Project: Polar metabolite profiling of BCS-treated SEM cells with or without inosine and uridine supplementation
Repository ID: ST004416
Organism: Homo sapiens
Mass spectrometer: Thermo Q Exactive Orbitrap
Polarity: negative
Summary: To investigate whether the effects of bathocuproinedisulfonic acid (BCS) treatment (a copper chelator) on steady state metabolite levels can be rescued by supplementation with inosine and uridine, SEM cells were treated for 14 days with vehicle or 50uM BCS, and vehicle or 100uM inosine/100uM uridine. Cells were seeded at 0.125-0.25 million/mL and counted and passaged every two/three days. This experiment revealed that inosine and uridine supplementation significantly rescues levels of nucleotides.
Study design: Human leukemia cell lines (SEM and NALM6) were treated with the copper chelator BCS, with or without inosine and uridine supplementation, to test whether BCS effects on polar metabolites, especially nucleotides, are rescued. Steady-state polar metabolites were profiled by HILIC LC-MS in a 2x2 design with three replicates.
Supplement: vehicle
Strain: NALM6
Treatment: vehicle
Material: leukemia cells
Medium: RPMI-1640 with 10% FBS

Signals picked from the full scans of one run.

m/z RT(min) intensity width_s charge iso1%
198.971 14.89 2.8e4 6 - -
166.045 14.89 2.6e4 12 - -
287.041 14.91 4.1e4 26 - -
118.024 14.91 2.9e4 28 - -
138.943 14.91 2.5e4 13 - -
244.987 14.93 3.6e4 64 - -
221.083 14.93 3.3e4 53 - -
185.119 14.93 2.9e4 29 - -
174.939 14.93 2.8e4 19 - -
378.988 14.95 4.0e5 22 1 16
173.083 14.95 3.4e4 61 - -
503.049 14.95 3.3e4 12 - -
134.962 14.95 3.3e4 37 - -
203.021 14.95 3.2e4 40 - -
108.023 14.95 3.0e4 13 - -
226.182 14.95 2.8e4 17 - -
220.977 14.95 2.8e4 10 - -
179.011 14.95 2.7e4 7 - -
123.030 14.95 2.6e4 26 - -
176.934 14.95 2.6e4 6 - -
174.014 14.95 2.3e4 11 - -
89.024 14.97 6.7e5 10 1 4
134.917 14.97 2.8e4 11 - -
140.984 14.97 2.4e4 7 - -
127.078 14.99 2.9e4 29 - -
145.042 14.99 2.7e4 12 - -
510.886 15.01 9.7e4 24 - -
123.058 15.01 3.5e4 22 - -
151.995 15.01 3.4e4 68 - -
281.249 15.01 3.1e4 7 - -
807.939 15.03 4.2e4 28 - -
426.022 15.03 3.1e4 14 - -
228.014 15.03 3.0e4 42 - -
164.985 15.03 3.0e4 57 - -
380.984 15.03 2.5e4 6 - -
126.906 15.03 2.4e4 6 - -
128.037 15.05 8.6e5 14 - -
138.021 15.05 7.5e5 8 - -
212.974 15.05 2.4e5 26 - -
432.942 15.05 1.1e5 24 - -
410.923 15.05 7.3e4 23 - -
153.994 15.05 4.4e4 18 - -
323.984 15.05 3.3e4 30 - -
324.976 15.05 3.0e4 17 - -
123.021 15.05 2.7e4 13 - -
127.005 15.07 5.0e5 11 - -
167.977 15.07 1.8e5 23 1 14
102.742 15.07 6.3e4 25 - -
220.937 15.07 6.0e4 207 - -
275.979 15.07 4.5e4 32 - -
276.932 15.07 3.5e4 100 - -
170.981 15.07 3.2e4 32 - -
737.153 15.07 3.0e4 10 - -
77.970 15.07 2.8e4 11 - -
325.911 15.07 2.4e4 8 - -
822.931 15.09 1.6e5 17 1 38
218.945 15.09 3.6e4 71 - -
241.218 15.09 3.4e4 12 - -
183.972 15.09 3.1e4 8 - -
155.011 15.09 3.1e4 65 - -
259.977 15.09 3.1e4 38 - -
602.988 15.09 2.8e4 14 - -
90.028 15.09 2.8e4 17 - -
183.000 15.09 2.7e4 13 - -
176.036 15.09 2.5e4 12 - -
156.003 15.09 2.4e4 19 - -
427.958 15.11 8.6e4 6 - -
292.982 15.11 5.6e4 22 - -
153.993 15.11 4.9e4 84 - -
235.171 15.11 3.8e4 8 - -
173.047 15.11 3.8e4 17 - -
319.969 15.11 3.2e4 18 - -
199.955 15.11 2.9e4 28 - -
112.990 15.13 2.5e5 17 - -
410.737 15.13 5.5e4 19 - -
414.951 15.13 4.8e4 25 - -
211.967 15.13 3.6e4 18 - -
100.012 15.13 3.4e4 113 - -
197.978 15.13 3.2e4 18 - -
139.011 15.13 3.1e4 32 - -
511.887 15.13 3.0e4 18 - -
96.960 15.15 6.8e5 30 - -
322.980 15.15 2.8e5 29 - -
410.988 15.15 2.3e5 25 - -
508.927 15.15 9.2e4 17 - -
410.996 15.15 8.3e4 26 - -
169.989 15.15 4.4e4 139 - -
153.008 15.15 2.6e4 12 - -
202.002 15.15 2.4e4 12 - -
129.021 15.17 1.3e6 6 - -
411.176 15.19 5.5e4 16 - -
454.923 15.19 4.2e4 22 - -
533.059 15.19 3.8e4 24 - -
333.019 15.19 2.9e4 7 - -
228.014 15.19 2.8e4 17 - -
355.042 15.19 2.7e4 19 - -
163.016 15.19 2.4e4 18 - -
488.937 15.21 4.6e4 23 - -
166.023 15.21 2.4e4 11 - -
112.989 15.23 2.2e5 8 - -
228.999 15.23 1.6e5 17 - -
221.083 15.23 3.3e4 49 - -
151.053 15.23 3.3e4 126 - -
216.993 15.23 2.9e4 41 - -
222.983 15.23 2.4e4 14 - -
336.898 15.25 8.4e4 150 - -
806.936 15.25 7.6e4 29 - -
225.005 15.25 3.4e4 48 - -
167.019 15.25 3.0e4 16 - -
83.025 15.25 2.8e4 23 - -
77.970 15.25 2.5e4 10 - -
80.965 15.27 7.3e5 6 - -
165.032 15.27 2.9e4 86 - -
336.328 15.27 2.4e4 31 - -
194.941 15.29 5.1e4 163 - -
229.987 15.29 4.0e4 52 - -
317.015 15.29 3.9e4 24 - -
108.023 15.29 2.8e4 14 - -
180.043 15.29 2.8e4 7 - -
258.921 15.31 1.9e5 225 - -
320.896 15.31 6.2e4 188 - -
268.046 15.31 6.1e4 25 - -
166.052 15.31 3.2e4 110 - -
139.011 15.31 2.8e4 10 - -
275.041 15.31 2.7e4 10 - -
233.031 15.31 2.6e4 18 - -
138.021 15.33 6.8e5 25 - -
112.990 15.33 2.2e5 12 - -
298.914 15.33 7.7e4 183 - -
280.903 15.33 4.5e4 158 - -
80.965 15.35 7.0e5 6 - -
163.053 15.35 2.7e4 11 - -
287.004 15.35 2.5e4 10 - -
129.021 15.37 1.4e6 13 - -
96.960 15.37 6.3e5 66 - -
335.008 15.37 3.1e5 25 1 15
271.987 15.37 2.0e5 16 - -
365.994 15.37 8.1e4 31 - -
184.992 15.37 7.6e4 23 - -
394.944 15.37 5.2e4 77 - -
185.083 15.37 3.7e4 115 - -
301.020 15.37 2.7e4 37 - -
169.099 15.37 2.5e4 16 - -
428.933 15.39 3.7e4 124 - -
242.961 15.39 3.5e4 40 - -
226.182 15.39 2.4e4 6 - -
277.943 15.41 2.5e5 89 - -
175.018 15.41 4.8e4 23 - -
586.993 15.41 4.4e4 55 - -
196.904 15.41 4.0e4 89 - -
244.987 15.41 3.7e4 18 - -
389.048 15.41 3.2e4 12 - -
241.218 15.41 2.9e4 10 - -
174.938 15.41 2.8e4 8 - -
263.475 15.41 2.8e4 11 - -
80.965 15.43 6.8e5 16 - -
99.009 15.43 5.1e5 119 - -
141.003 15.43 1.8e5 17 - -
549.932 15.43 7.4e4 29 - -
333.010 15.43 3.8e4 36 - -
288.975 15.43 3.7e4 99 - -
185.010 15.43 3.0e4 17 - -
337.898 15.43 2.7e4 18 - -
383.967 15.43 2.4e4 10 - -
89.024 15.45 6.8e5 14 - -
444.965 15.45 1.3e5 16 1 18
245.954 15.45 1.2e5 19 - -
336.869 15.45 3.5e4 152 - -
127.041 15.45 2.7e4 12 - -
272.991 15.45 2.5e4 11 - -
245.972 15.47 2.2e5 131 - -
368.055 15.47 3.6e4 55 - -
261.025 15.47 3.0e4 12 - -
130.052 15.47 2.9e4 29 - -
257.030 15.47 2.6e4 16 - -
126.906 15.47 2.6e4 18 - -
129.021 15.49 1.4e6 7 - -
444.948 15.49 3.9e5 23 1 17
124.005 15.49 3.9e4 85 - -
791.944 15.49 3.4e4 41 - -
593.977 15.49 3.1e4 25 - -
155.011 15.49 2.9e4 14 - -
392.864 15.49 2.9e4 12 - -
351.057 15.49 2.7e4 23 - -
254.016 15.49 2.6e4 23 - -
111.030 15.49 2.5e4 13 - -
396.970 15.51 1.6e5 57 - -
269.131 15.51 2.9e4 36 - -
281.249 15.51 2.6e4 18 - -
394.992 15.53 7.6e4 291 - -
175.034 15.53 5.6e4 108 - -
112.939 15.53 2.5e4 7 - -
89.024 15.55 6.2e5 7 - -
138.003 15.55 7.7e4 26 - -
408.003 15.55 3.8e4 17 - -
328.031 15.55 3.5e4 22 - -
284.974 15.55 3.4e4 24 - -
176.934 15.55 2.4e4 14 - -
127.005 15.57 4.5e5 43 - -
570.998 15.57 1.3e5 63 1 29
